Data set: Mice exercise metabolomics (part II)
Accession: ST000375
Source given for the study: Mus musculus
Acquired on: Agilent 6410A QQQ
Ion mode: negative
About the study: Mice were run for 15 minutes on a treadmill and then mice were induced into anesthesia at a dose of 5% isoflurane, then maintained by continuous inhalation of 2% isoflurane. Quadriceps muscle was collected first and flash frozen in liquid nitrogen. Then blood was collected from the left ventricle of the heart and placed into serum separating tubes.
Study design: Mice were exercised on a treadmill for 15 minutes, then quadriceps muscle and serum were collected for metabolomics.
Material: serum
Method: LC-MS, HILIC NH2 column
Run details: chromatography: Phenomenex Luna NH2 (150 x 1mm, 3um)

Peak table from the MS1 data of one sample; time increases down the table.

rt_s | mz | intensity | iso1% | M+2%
148 | 144.066 | 1.1e3 | - | -
148 | 388.824 | 1.1e3 | - | -
148 | 386.819 | 9.7e2 | - | -
148 | 260.922 | 9.1e2 | - | -
148 | 354.854 | 6.9e2 | - | -
149 | 273.155 | 1.7e3 | - | -
149 | 352.856 | 9.5e2 | - | -
150 | 431.176 | 7.9e2 | - | -
150 | 276.937 | 7.1e2 | - | -
150 | 489.217 | 6.7e2 | - | -
151 | 272.151 | 1.4e3 | - | -
151 | 261.136 | 6.9e2 | - | -
151 | 151.041 | 6.7e2 | - | -
153 | 694.962 | 1.6e3 | - | -
153 | 774.546 | 1.0e3 | - | -
153 | 326.032 | 7.9e2 | - | -
154 | 644.959 | 1.8e3 | - | -
154 | 135.895 | 8.9e2 | - | -
154 | 762.513 | 7.8e2 | - | -
154 | 580.964 | 7.8e2 | - | -
155 | 982.996 | 2.0e3 | - | -
155 | 59.015 | 1.9e3 | - | -
155 | 136.933 | 8.0e2 | - | -
155 | 746.513 | 7.2e2 | - | -
156 | 256.240 | 1.2e3 | - | -
156 | 352.859 | 6.9e2 | - | -
157 | 594.965 | 1.7e3 | - | -
157 | 530.971 | 9.0e2 | - | -
158 | 330.972 | 1.1e3 | - | -
158 | 262.058 | 6.6e2 | - | -
160 | 162.838 | 1.1e3 | - | -
160 | 248.044 | 9.6e2 | - | -
161 | 544.966 | 1.5e3 | - | -
161 | 480.968 | 1.0e3 | - | -
162 | 154.947 | 2.0e3 | - | -
162 | 494.970 | 1.4e3 | - | -
162 | 160.841 | 8.2e2 | - | -
162 | 286.103 | 7.1e2 | - | -
163 | 380.974 | 1.2e3 | - | -
163 | 430.973 | 9.2e2 | - | -
